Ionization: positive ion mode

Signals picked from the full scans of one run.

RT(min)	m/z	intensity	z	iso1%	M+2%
16.41	470.471	2.1e1	-	-	-
16.41	513.511	1.9e1	-	-	-
16.41	746.735	1.8e1	-	-	-
16.41	678.678	5.4e1	-	-	-
16.41	577.532	5.4e1	-	-	-
16.41	612.542	4.1e1	-	-	-
16.41	549.519	3.8e1	-	-	-
16.41	413.270	3.3e1	-	-	-
16.41	102.085	2.3e1	-	-	-
16.41	357.261	2.0e1	-	-	-
16.41	504.440	1.8e1	-	-	-
16.41	543.558	1.4e1	-	-	-
16.42	614.556	6.0e1	-	-	-
16.42	537.523	3.2e1	-	-	-
16.42	484.481	2.4e1	-	-	-
16.42	712.662	2.4e1	-	-	-
16.42	838.613	1.4e1	-	-	-
16.43	674.646	5.8e1	-	-	-
16.43	561.511	4.3e1	-	-	-
16.43	583.593	3.8e1	-	-	-
16.43	659.628	3.3e1	-	-	-
16.43	730.689	2.5e1	-	-	-
16.43	500.519	2.2e1	-	-	-
16.43	140.993	1.7e1	-	-	-
16.44	602.549	6.7e1	1	62	-
16.44	526.523	6.5e1	-	-	-
16.44	676.651	5.0e1	-	-	-
16.44	569.581	4.9e1	-	-	-
16.44	496.483	4.9e1	-	-	-
16.44	551.537	4.6e1	-	-	-
16.44	520.487	3.9e1	-	-	-
16.44	673.648	2.7e1	-	-	-
16.44	619.433	1.5e1	-	-	-
16.45	605.570	5.6e1	-	-	-
16.45	362.922	4.4e1	-	-	-
16.45	129.987	2.8e1	-	-	-
16.45	141.956	2.3e1	-	-	-
16.45	838.816	2.1e1	-	-	-
16.45	507.449	1.8e1	-	-	-
16.46	553.545	5.5e1	-	-	-
16.46	546.493	4.7e1	-	-	-
16.46	651.655	4.2e1	-	-	-
16.46	793.552	3.4e1	-	-	-
16.46	718.706	3.0e1	-	-	-
16.46	313.227	2.4e1	-	-	-
16.46	476.418	1.1e1	-	-	-
16.46	265.963	5.3e1	-	-	-
16.46	534.494	5.0e1	-	-	-
16.46	498.898	3.3e1	-	-	-
16.46	544.483	3.2e1	-	-	-
16.46	197.970	1.1e1	-	-	-
16.47	672.642	5.0e1	-	-	-
16.47	603.566	4.6e1	-	-	-
16.47	663.646	3.8e1	-	-	-
16.47	625.633	3.4e1	-	-	-
16.47	573.503	2.6e1	-	-	-
16.47	469.917	2.5e1	-	-	-
16.47	143.961	2.5e1	-	-	-
16.47	717.695	2.1e1	-	-	-
16.47	744.722	2.0e1	-	-	-
16.47	513.502	1.9e1	-	-	-
16.48	621.602	5.2e1	-	-	-
16.48	692.696	4.7e1	-	-	-
16.48	572.509	4.3e1	-	-	-
16.48	704.688	4.1e1	-	-	-
16.48	702.677	4.0e1	-	-	-
16.48	555.563	3.9e1	-	-	-
16.48	136.018	1.4e1	-	-	-
16.49	506.465	3.9e1	-	-	-
16.49	508.485	3.5e1	-	-	-
16.49	338.339	3.1e1	-	-	-
16.49	730.705	2.6e1	-	-	-
16.49	640.575	2.4e1	-	-	-
16.49	480.450	2.1e1	-	-	-
16.49	515.351	1.6e1	-	-	-
16.49	100.505	1.2e1	-	-	-
16.50	658.624	5.8e1	-	-	-
16.50	581.568	5.5e1	-	-	-
16.50	510.497	5.3e1	-	-	-
16.50	633.608	4.9e1	-	-	-
16.50	146.978	3.8e1	-	-	-
16.50	399.299	2.3e1	-	-	-
16.50	499.503	1.7e1	-	-	-
16.51	406.325	6.7e1	-	-	-
16.51	589.541	4.7e1	-	-	-
16.51	511.486	2.5e1	-	-	-
16.51	492.447	2.5e1	-	-	-
16.51	504.451	2.1e1	-	-	-
16.51	513.519	2.0e1	-	-	-
16.51	385.291	1.4e1	-	-	-
16.52	397.325	6.3e1	-	-	-
16.52	537.503	3.9e1	-	-	-
16.52	338.345	2.3e1	-	-	-
16.52	533.476	2.3e1	-	-	-
16.52	541.552	2.2e1	-	-	-
16.52	545.461	2.1e1	-	-	-
16.52	498.891	3.8e1	-	-	-
16.52	143.068	3.0e1	-	-	-
16.52	184.981	1.8e1	-	-	-
16.52	773.787	1.6e1	-	-	-
16.52	713.683	1.3e1	-	-	-
16.52	603.411	1.2e1	-	-	-
16.53	591.555	5.6e1	-	-	-
16.53	549.512	3.7e1	-	-	-
16.53	484.486	2.6e1	-	-	-
16.53	675.661	2.4e1	-	-	-
16.54	610.625	6.6e1	-	-	-
16.54	265.963	5.6e1	-	-	-
16.54	523.495	3.7e1	-	-	-
16.54	686.655	3.4e1	-	-	-
16.54	115.083	2.9e1	-	-	-
16.54	434.351	1.8e1	-	-	-
16.54	105.953	1.6e1	-	-	-
16.54	741.854	1.0e1	-	-	-
16.55	672.631	4.7e1	-	-	-
16.55	514.529	2.6e1	-	-	-
16.55	186.146	1.8e1	-	-	-
16.55	870.780	1.7e1	-	-	-
16.56	605.571	5.6e1	-	-	-
16.56	705.511	2.0e1	-	-	-
16.56	571.587	1.5e1	-	-	-
16.56	682.737	1.2e1	-	-	-
16.56	499.490	1.2e1	-	-	-
16.57	688.671	4.3e1	-	-	-
16.57	143.065	2.9e1	-	-	-
16.57	701.634	2.3e1	-	-	-
16.57	401.929	1.6e1	-	-	-
16.57	674.638	5.0e1	-	-	-
16.57	563.526	4.1e1	-	-	-
16.57	514.519	3.0e1	-	-	-
16.57	787.798	1.2e1	-	-	-
16.57	454.433	1.1e1	-	-	-
16.58	664.661	6.3e1	-	-	-
16.58	676.659	5.5e1	1	61	-
16.58	553.545	5.3e1	-	-	-
16.58	539.529	3.2e1	-	-	-
16.58	521.483	2.6e1	-	-	-
16.58	728.684	2.5e1	-	-	-
16.58	443.328	1.9e1	-	-	-
16.59	579.554	6.0e1	-	-	-
16.59	607.590	6.0e1	-	-	-
16.59	589.535	4.5e1	-	-	-
16.59	558.485	3.2e1	-	-	-
16.59	682.633	2.6e1	-	-	-
16.59	492.451	2.2e1	-	-	-
16.59	509.491	1.9e1	-	-	-
16.59	143.957	1.3e1	-	-	-
16.59	476.426	9.1e0	-	-	-
16.60	652.663	6.1e1	-	-	-
16.60	520.471	4.8e1	-	-	-
16.60	631.585	3.7e1	-	-	-
16.60	601.531	3.3e1	-	-	-
16.60	712.652	3.1e1	-	-	-
16.60	469.926	2.9e1	-	-	-
16.60	731.695	2.1e1	-	-	-
16.60	450.399	1.1e1	-	-	-
16.61	638.631	5.6e1	-	-	-
16.61	534.489	5.5e1	-	-	-
16.61	565.536	5.2e1	-	-	-
16.61	702.856	3.2e1	-	-	-
16.61	716.688	2.8e1	-	-	-
16.61	671.609	2.2e1	-	-	-
16.61	613.625	1.4e1	-	-	-
16.61	519.471	1.3e1	-	-	-
16.62	510.490	5.6e1	-	-	-
16.62	666.663	5.1e1	-	-	-
16.62	635.609	4.6e1	-	-	-
16.62	649.626	4.2e1	-	-	-
16.63	115.086	3.2e1	-	-	-
16.63	528.545	2.7e1	-	-	-
16.63	480.447	2.7e1	-	-	-
16.63	693.660	2.7e1	-	-	-
16.63	514.531	2.6e1	-	-	-
16.63	609.599	5.5e1	-	-	-
16.63	529.402	4.3e1	-	-	-
16.63	537.513	3.6e1	-	-	-
16.63	870.768	1.5e1	-	-	-
16.64	485.367	3.5e1	-	-	-
16.64	712.675	2.9e1	-	-	-
16.64	619.409	1.7e1	-	-	-
16.65	666.674	5.5e1	-	-	-
16.65	570.583	5.4e1	-	-	-
16.65	718.704	3.1e1	-	-	-
16.65	714.666	3.0e1	-	-	-
16.65	587.509	2.7e1	-	-	-
16.65	533.464	2.6e1	-	-	-
16.65	584.497	2.2e1	-	-	-
16.65	733.724	1.2e1	-	-	-
16.66	662.642	6.4e1	-	-	-
16.66	575.520	3.8e1	-	-	-
16.66	654.600	2.5e1	-	-	-
16.67	610.622	6.0e1	-	-	-
16.67	638.643	5.2e1	-	-	-
16.67	577.540	4.1e1	-	-	-
16.67	659.603	3.3e1	-	-	-
16.67	102.093	1.5e1	-	-	-
16.67	697.639	1.4e1	-	-	-
16.67	762.767	1.3e1	-	-	-
16.68	572.499	4.0e1	-	-	-
16.68	601.532	3.6e1	-	-	-
